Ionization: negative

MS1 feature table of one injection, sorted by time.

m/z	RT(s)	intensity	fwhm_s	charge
101.941	456	7.5e0	4	-
129.868	456	5.1e0	6	-
206.977	457	1.8e1	4	-
603.343	457	8.1e0	5	-
113.935	457	4.1e0	3	-
199.853	458	7.1e0	4	-
101.948	458	9.7e0	3	-
122.900	458	7.1e0	5	-
135.901	458	6.1e0	5	-
136.898	459	1.0e1	4	-
853.435	459	3.0e0	4	-
178.980	459	1.5e1	4	-
197.819	459	8.3e0	6	-
262.864	459	6.9e0	4	-
162.844	460	1.2e1	4	-
137.013	460	3.7e1	4	-
134.897	460	1.5e1	5	-
674.251	460	3.0e0	4	-
134.994	461	9.1e0	4	-
118.991	461	6.1e0	6	-
163.910	462	3.0e0	6	-
130.891	462	4.1e0	4	-
146.940	463	1.9e1	3	-
117.932	463	1.9e1	6	-
161.851	463	6.1e0	7	-
127.875	463	2.1e1	5	-
100.932	463	1.5e1	3	-
215.868	464	7.6e0	4	-
352.855	464	5.2e0	4	-
147.893	464	3.0e0	4	-
125.876	464	2.3e1	17	-
206.974	465	1.5e1	5	-
135.899	465	5.8e0	5	-
114.937	465	1.2e1	5	-
115.925	466	2.8e1	7	-
117.929	466	2.0e1	6	-
205.850	466	9.6e0	4	-
187.856	467	9.1e0	6	-
113.935	467	5.8e0	4	-
101.942	468	1.0e1	10	-
378.789	468	4.1e0	6	-
136.908	468	3.0e0	4	-
160.843	468	8.1e0	4	-
170.834	468	5.1e0	4	-
170.878	469	4.1e0	5	-
127.875	471	1.9e1	3	-
517.100	471	6.1e0	4	-
344.861	471	4.1e0	4	-
151.880	471	3.4e0	3	-
145.932	472	2.0e1	4	-
563.096	472	1.2e1	3	-
101.938	472	7.1e0	5	-
543.323	472	3.0e0	4	-
183.015	472	1.7e1	9	-
144.924	473	1.2e1	9	-
103.924	473	1.3e1	10	-
135.908	473	5.1e0	4	-
117.926	474	1.7e1	5	-
206.978	475	1.8e1	5	-
562.091	475	1.3e1	7	-
178.979	475	1.1e1	5	-
126.936	475	5.4e0	6	-
146.941	476	1.4e1	4	-
168.841	476	6.9e0	7	-
112.990	476	6.1e0	8	-
115.924	477	3.3e1	4	-
565.122	477	4.1e0	3	-
165.902	478	3.0e0	3	-
118.019	478	2.0e0	4	-
562.113	479	4.2e1	4	-
564.124	479	1.5e1	3	-
145.935	479	1.3e1	7	-
134.985	479	1.0e1	6	-
476.108	480	8.1e0	4	-
563.105	480	3.9e1	8	-
127.873	480	2.1e1	7	-
197.812	480	5.1e0	4	-
115.922	481	3.9e1	46	-
218.869	481	1.1e1	10	-
134.898	483	1.7e1	3	-
125.929	483	1.0e1	3	-
183.026	483	5.1e0	4	-
144.920	484	1.0e1	5	-
127.876	485	2.1e1	4	-
160.853	485	1.2e1	4	-
134.991	485	1.4e1	8	-
101.940	485	1.0e1	6	-
161.873	485	7.1e0	5	-
125.925	486	1.1e1	3	-
114.935	486	1.1e1	11	-
178.980	486	8.7e0	10	-
147.889	486	6.4e0	8	-
170.828	488	8.1e0	5	-
117.930	488	2.1e1	16	-
162.986	489	1.2e1	11	-
174.882	489	1.2e1	4	-
517.110	489	1.1e1	3	-
178.978	489	1.1e1	5	-
197.814	489	8.1e0	5	-
218.867	489	6.2e0	4	-
